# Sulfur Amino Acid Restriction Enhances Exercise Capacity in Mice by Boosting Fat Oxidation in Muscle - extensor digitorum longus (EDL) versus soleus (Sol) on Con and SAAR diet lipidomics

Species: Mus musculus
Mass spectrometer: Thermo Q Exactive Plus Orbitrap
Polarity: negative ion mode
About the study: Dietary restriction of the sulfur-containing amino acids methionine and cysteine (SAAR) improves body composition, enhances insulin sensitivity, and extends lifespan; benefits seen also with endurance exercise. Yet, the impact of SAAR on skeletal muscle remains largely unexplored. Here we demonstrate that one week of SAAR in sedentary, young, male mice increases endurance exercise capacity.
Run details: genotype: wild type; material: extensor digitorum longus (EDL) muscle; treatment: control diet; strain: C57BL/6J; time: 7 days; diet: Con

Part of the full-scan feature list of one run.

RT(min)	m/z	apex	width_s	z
17.11	814.634	1.4e5	13	1
17.11	854.710	1.4e5	8	1
17.11	747.479	1.2e5	14	-
17.13	726.664	4.4e5	10	1
17.13	573.468	4.0e5	38	1
17.13	683.640	2.7e5	7	-
17.13	729.713	1.4e5	10	-
17.13	702.618	1.3e5	17	-
17.13	895.667	1.1e5	24	-
17.15	575.577	2.0e5	11	1
17.18	784.624	2.0e5	11	1
17.18	653.470	1.4e5	8	-
17.20	707.585	3.8e5	13	1
17.20	738.662	3.3e5	10	-
17.20	904.700	1.7e5	13	1
17.20	527.447	1.1e5	10	-
17.20	982.773	1.0e5	71	-
17.22	770.364	9.4e5	11	1
17.22	967.723	3.6e5	13	1
17.22	990.628	1.5e5	10	-
17.22	822.757	1.1e5	27	1
17.25	759.759	8.3e5	10	1
17.25	634.614	8.0e5	10	1
17.25	679.636	3.0e5	35	-
17.25	825.639	1.5e5	14	-
17.25	894.370	1.5e5	11	1
17.25	755.585	1.1e5	6	-
17.29	720.653	4.5e5	10	1
17.29	965.760	3.7e5	105	-
17.29	919.679	2.6e5	15	1
17.29	933.688	2.4e5	13	1
17.29	713.573	2.3e5	8	1
17.29	898.735	2.1e5	8	1
17.29	748.989	1.3e5	36	-
17.29	589.593	1.2e5	8	-
17.32	594.583	7.8e5	10	1
17.32	906.672	4.9e5	13	1
17.32	963.750	2.2e5	24	1
17.32	996.790	1.2e5	48	-
17.32	615.550	1.1e5	35	-
17.34	956.732	1.4e5	18	-
17.34	745.744	1.2e5	28	1
17.36	893.709	5.1e5	14	1
17.36	827.621	2.1e5	11	-
17.36	989.765	2.1e5	24	1
17.36	597.583	1.3e5	25	-
17.36	863.596	9.8e4	7	-
17.39	809.610	3.5e5	20	1
17.39	887.643	1.8e5	14	1
17.39	697.564	1.3e5	6	-
17.41	946.698	2.6e5	22	-
17.43	724.487	1.8e5	39	2
17.43	697.657	1.6e5	7	-
17.43	783.698	1.5e5	13	-
17.43	911.818	1.1e5	14	-
17.43	927.729	1.1e5	22	1
17.43	770.690	1.1e5	15	-
17.46	972.711	1.5e5	17	1
17.46	748.487	1.5e5	21	-
17.46	877.713	1.3e5	21	1
17.48	666.641	6.4e5	10	1
17.48	945.695	2.8e5	11	-
17.48	752.676	1.6e5	13	-
17.48	631.546	1.1e5	8	-
17.50	895.680	4.0e5	14	1
17.50	565.521	1.9e5	10	1
17.53	577.593	7.0e5	40	1
17.53	808.612	3.4e5	10	-
17.53	639.557	2.8e5	10	1
17.53	903.728	1.9e5	22	1
17.53	842.631	1.3e5	182	-
17.53	808.424	1.0e5	11	-
17.55	831.817	2.7e5	10	1
17.55	734.670	1.9e5	11	-
17.55	735.399	1.2e5	6	-
17.57	692.657	6.0e5	14	1
17.57	758.973	2.0e5	26	-
17.57	871.848	1.2e5	13	1
17.57	575.483	9.8e4	25	-
17.60	563.577	2.8e5	48	1
17.60	760.276	1.4e5	14	1
17.62	921.695	9.8e5	15	1
17.62	822.641	5.2e5	11	1
17.67	832.480	7.8e5	13	1
17.67	477.468	3.1e5	13	1
17.67	709.601	2.0e5	8	1
17.67	645.561	1.2e5	10	-
17.67	994.743	9.8e4	11	-
17.69	771.662	9.8e5	108	1
17.69	787.658	5.9e5	105	1
17.69	681.677	1.7e5	36	-
17.69	759.975	1.1e5	21	-
17.69	780.708	1.1e5	13	-
17.71	711.671	5.8e5	8	1
17.71	754.694	3.9e5	10	1
17.71	895.724	2.3e5	13	1
17.71	729.616	2.2e5	173	-
17.71	879.729	2.1e5	18	1
17.71	751.692	1.4e5	42	-
17.71	784.703	1.1e5	21	-
17.71	761.312	1.1e5	21	-
17.71	737.495	1.1e5	22	1
17.74	757.611	5.2e5	110	-
17.74	758.943	1.9e5	13	-
17.74	933.737	1.7e5	14	-
17.76	974.726	6.1e5	13	1
17.76	929.745	3.5e5	17	1
17.76	680.660	2.6e5	8	-
17.76	864.805	1.9e5	8	-
17.76	617.625	1.6e5	10	-
17.76	993.739	1.3e5	39	-
17.76	730.648	1.0e5	45	-
17.78	801.807	5.5e5	11	1
17.78	726.562	3.5e5	11	1
17.78	592.612	2.3e5	39	-
17.78	725.642	1.5e5	7	-
17.78	725.996	1.4e5	21	-
17.78	744.292	1.1e5	21	-
17.78	808.424	1.0e5	8	-
17.81	798.395	5.0e5	14	1
17.81	707.668	4.5e5	99	-
17.81	758.615	2.8e5	110	-
17.81	922.401	1.5e5	15	1
17.81	662.643	1.5e5	6	-
17.81	698.625	1.5e5	8	-
17.83	905.745	2.9e5	24	1
17.85	897.696	3.8e5	11	1
17.85	881.701	1.1e5	18	-
17.88	831.607	7.7e5	8	1
17.88	795.593	6.9e5	11	1
17.88	959.753	2.9e5	14	1
17.88	827.621	2.9e5	8	1
17.88	955.762	2.6e5	14	1
17.88	809.608	2.4e5	10	1
17.90	958.745	2.8e5	11	-
17.90	855.650	1.4e5	7	-
17.92	998.768	2.5e5	99	-
17.92	639.631	2.2e5	25	-
17.92	625.614	1.4e5	27	1
17.92	940.854	1.0e5	24	-
17.95	798.720	1.4e5	11	-
17.95	907.716	1.3e5	32	1
17.95	298.943	1.3e5	45	-
17.95	811.735	1.2e5	20	1
17.97	923.711	1.0e6	13	1
17.97	657.597	1.5e5	31	1
17.97	768.711	1.5e5	14	-
17.99	591.609	4.8e5	39	-
17.99	779.594	4.0e5	38	1
17.99	725.689	2.5e5	6	-
18.02	694.673	6.6e5	10	1
18.02	873.864	1.8e5	10	1
18.04	723.725	1.5e5	35	-
18.04	913.896	1.4e5	13	1
18.04	995.751	1.0e5	34	1
18.04	967.883	1.0e5	43	-
18.06	736.683	8.8e5	10	1
18.06	976.741	5.1e5	13	1
18.06	792.631	1.3e5	8	-
18.06	836.456	1.0e5	8	-
18.09	619.641	6.0e5	39	1
18.09	931.760	3.1e5	24	1
18.11	605.624	2.5e5	46	1
18.11	924.759	2.0e5	11	-
18.11	958.782	1.7e5	15	-
18.11	760.312	1.6e5	22	-
18.11	939.850	1.4e5	113	-
18.11	711.616	1.0e5	7	-
18.11	681.641	9.9e4	18	-
18.16	907.760	3.1e5	11	1
18.16	883.716	1.3e5	15	1
18.16	934.739	1.2e5	36	-
18.18	860.513	4.5e5	11	1
18.18	950.774	4.4e5	18	1
18.18	957.776	2.6e5	15	-
18.18	999.781	1.4e5	22	-
18.18	834.330	1.1e5	119	-
18.20	981.859	4.3e5	13	1
18.20	997.764	4.2e5	95	-
18.20	782.724	3.3e5	13	1
18.20	760.278	1.7e5	28	-
18.20	725.492	1.5e5	17	2
18.20	684.601	1.3e5	45	-
18.20	991.813	9.9e4	127	1
18.23	738.699	6.2e5	10	1
18.23	843.854	3.7e5	17	1
18.23	966.764	2.5e5	98	1
18.23	927.727	1.4e5	27	-
18.23	993.788	1.2e5	38	-
18.23	723.982	1.0e5	21	-
18.25	933.776	3.1e5	17	1
18.25	841.628	2.8e5	219	-
18.25	505.499	2.6e5	10	1
18.25	697.534	2.2e5	8	1
18.25	760.297	2.2e5	25	-
18.25	724.487	1.8e5	22	2
18.25	906.850	1.6e5	8	-
18.25	909.733	1.5e5	10	1
18.25	748.487	1.3e5	39	2
18.25	781.586	1.2e5	66	-
18.25	744.288	1.1e5	15	-
18.25	825.630	1.1e5	56	-
18.27	952.745	2.4e5	15	1
18.27	662.913	1.7e5	96	-
18.27	757.647	1.3e5	73	-
18.27	747.479	1.0e5	10	-
18.30	959.791	1.4e5	17	1
18.30	682.638	1.3e5	31	-
18.30	979.765	1.2e5	20	-
18.32	826.426	4.9e5	13	1
18.32	950.433	1.7e5	10	1
18.32	750.700	1.4e5	13	-
18.36	976.790	4.2e5	18	1
18.39	915.912	1.4e5	10	-
18.39	742.984	1.2e5	45	-
18.39	954.862	1.1e5	6	-
18.41	681.678	2.6e5	28	1
18.41	744.279	1.2e5	14	-
18.43	459.327	5.0e5	201	-
18.43	796.740	2.2e5	14	-
18.43	667.662	1.9e5	25	1
18.46	752.717	1.6e5	11	1
18.46	834.757	1.3e5	18	-
18.48	758.960	2.3e5	40	1
18.48	989.922	2.1e5	8	1
18.48	742.667	1.5e5	84	-
18.48	760.314	1.5e5	22	-
18.48	476.338	1.2e5	121	-
18.50	708.674	1.5e5	87	1
18.50	590.286	1.4e5	8	-
18.53	764.714	1.7e5	17	-
18.55	860.772	2.2e5	8	1
18.57	935.791	1.9e5	11	1
18.57	836.774	1.3e5	20	-
18.60	661.687	4.7e5	36	1
18.60	880.799	1.4e5	11	1
18.60	290.969	1.0e5	123	-
18.62	633.656	4.1e5	39	1
18.62	934.786	1.8e5	10	-
18.62	899.670	1.7e5	7	1
18.62	809.646	1.1e5	6	-
18.64	863.693	4.0e5	8	1
18.64	885.901	3.9e5	10	1
18.64	810.757	3.1e5	13	1
18.64	639.465	2.0e5	13	1
18.64	410.162	1.4e5	47	-
18.64	699.645	1.0e5	22	-
18.67	888.543	3.2e5	11	1
18.67	737.705	1.1e5	34	-
18.67	886.788	1.0e5	8	-
18.69	766.730	3.0e5	11	1
18.69	647.672	2.7e5	27	1
18.69	760.278	1.4e5	15	-
18.71	551.338	1.3e5	194	-
18.74	507.515	7.2e5	15	1
18.74	725.563	3.6e5	13	1
18.74	683.597	2.9e5	78	-
18.74	758.974	1.8e5	28	-
18.74	742.997	9.9e4	14	-
18.76	533.530	1.1e5	14	-
18.78	978.465	1.3e5	11	-
18.78	957.959	1.0e5	14	-
18.81	881.474	7.7e5	11	1
18.81	854.457	3.0e5	11	1
18.81	777.618	1.4e5	114	-
18.81	806.610	1.1e5	77	-
18.83	709.709	1.9e5	28	1
18.83	686.570	1.1e5	84	-
18.85	760.296	2.0e5	20	1
18.85	696.634	2.0e5	100	-
18.85	739.521	1.7e5	10	1
18.88	522.534	4.2e5	15	-
18.88	780.746	1.7e5	13	-
18.90	490.302	1.7e5	49	-
18.90	824.773	1.4e5	15	-
18.90	862.593	1.1e5	105	-
18.92	888.803	2.6e5	10	1
18.92	653.481	1.3e5	22	1
18.92	833.642	1.2e5	8	-
18.92	729.677	1.2e5	8	-
18.95	535.546	4.6e5	28	1
18.95	778.593	3.4e5	78	-
18.95	723.723	2.3e5	33	1
18.95	469.284	1.1e5	103	-
18.97	753.580	2.0e5	168	-
18.97	819.650	1.6e5	136	-
18.97	790.633	1.5e5	68	-
18.97	250.054	1.1e5	96	-
18.99	758.941	1.2e5	20	-
18.99	695.692	1.0e5	25	-
19.02	927.948	2.1e5	15	1
19.02	779.750	1.1e5	45	-
19.02	815.561	1.1e5	39	-
19.04	369.127	1.5e5	45	-
19.04	337.206	1.3e5	82	-
19.04	383.144	1.2e5	52	-
19.04	424.178	1.0e5	53	-
19.06	859.656	3.5e5	11	1
19.06	413.155	3.2e5	63	1
19.06	453.205	2.5e5	54	-
19.06	794.762	2.2e5	10	-
19.06	501.206	2.1e5	54	1
19.06	838.788	1.4e5	14	-
19.06	455.203	1.1e5	28	-
19.06	741.692	1.1e5	21	-
19.09	693.532	8.6e5	8	1
19.09	279.164	2.1e5	148	-
19.09	883.660	1.7e5	13	1
19.09	396.146	1.5e5	45	-
19.09	916.574	1.2e5	10	-
19.09	497.167	1.2e5	154	-
19.11	675.704	3.9e5	39	1
19.13	885.676	1.0e6	11	1
19.13	909.675	5.7e5	11	1
19.13	340.203	5.3e5	128	-
19.13	689.719	2.4e5	25	1
19.13	704.738	2.3e5	36	-
19.13	412.162	2.3e5	61	-
19.13	959.691	1.5e5	15	1
19.13	321.211	1.5e5	152	-
19.13	667.497	1.3e5	14	-
19.16	549.562	8.1e5	26	1
19.16	313.192	1.2e5	39	-
19.16	341.223	1.1e5	33	-
19.18	835.660	5.6e5	10	1
19.18	807.817	1.2e5	67	-
19.20	717.750	3.0e5	40	-
19.20	455.166	1.4e5	80	-
19.20	987.786	1.1e5	13	-
19.20	723.594	1.0e5	77	-
19.20	845.726	1.0e5	7	-
19.23	703.735	4.4e5	35	-
19.23	909.504	2.7e5	13	1
19.23	989.758	1.7e5	13	1
19.23	840.536	1.2e5	59	-
19.23	212.982	1.0e5	64	-
19.23	805.370	1.0e5	15	-
19.25	765.771	2.0e5	24	1
19.25	751.756	1.7e5	26	-
19.25	871.741	1.4e5	14	-
19.25	512.289	1.1e5	47	-
19.27	935.691	7.2e5	11	1
19.27	718.753	1.9e5	33	-
19.27	806.364	1.5e5	18	-
19.30	804.367	2.0e5	20	-
19.32	468.282	2.9e5	80	-
19.32	740.592	1.1e5	163	-
19.32	767.550	1.1e5	6	-
19.32	220.147	1.0e5	89	-
19.34	783.734	1.4e5	26	-
19.34	626.549	1.3e5	32	-
19.34	717.574	1.1e5	47	-
19.37	598.517	1.5e5	60	-
19.37	964.711	1.3e5	8	-
19.37	698.606	1.2e5	49	-
19.37	702.619	1.1e5	119	-
19.37	734.571	1.1e5	60	-
19.39	961.707	5.2e5	8	1
19.39	563.578	4.0e5	14	1
19.39	969.995	1.4e5	11	1
19.39	731.611	1.2e5	59	-
19.39	671.587	1.2e5	81	-
19.41	989.803	1.9e5	15	1
19.43	911.736	2.5e5	10	1
19.43	992.776	1.4e5	10	1
19.43	991.767	1.3e5	25	-
19.46	699.620	6.4e5	82	1
19.46	837.675	2.8e5	10	1
19.48	940.725	6.1e5	11	-
19.48	985.706	1.3e5	7	1
19.50	937.751	5.1e5	10	1
19.50	731.766	1.4e5	29	1
19.50	942.731	1.2e5	10	-
19.50	299.223	1.1e5	100	-
19.55	745.781	2.8e5	39	1
19.55	571.498	1.2e5	74	-
19.57	937.706	7.8e5	15	1
19.57	577.593	4.7e5	28	1
19.57	887.736	2.9e5	8	1
19.57	961.751	2.4e5	11	1
19.62	934.565	8.0e5	11	1
19.62	760.799	1.5e5	41	-
19.62	411.348	1.1e5	92	-
19.64	733.629	4.2e5	8	1
19.64	963.721	4.2e5	10	1
19.67	987.767	2.0e5	8	1
19.67	937.537	1.4e5	11	-
19.67	966.726	1.1e5	8	-
19.67	255.104	1.0e5	29	-
19.69	913.751	7.9e5	10	1
19.69	341.270	1.1e5	119	-
19.71	762.509	6.9e5	6	-
19.71	746.514	5.1e5	8	-
19.71	759.797	2.1e5	46	-
19.71	257.176	2.1e5	73	-
19.74	228.161	1.5e5	56	-
19.74	831.647	1.2e5	70	-
19.76	423.260	1.3e5	42	-
19.76	313.202	9.9e4	77	-
19.78	229.108	2.9e5	89	-
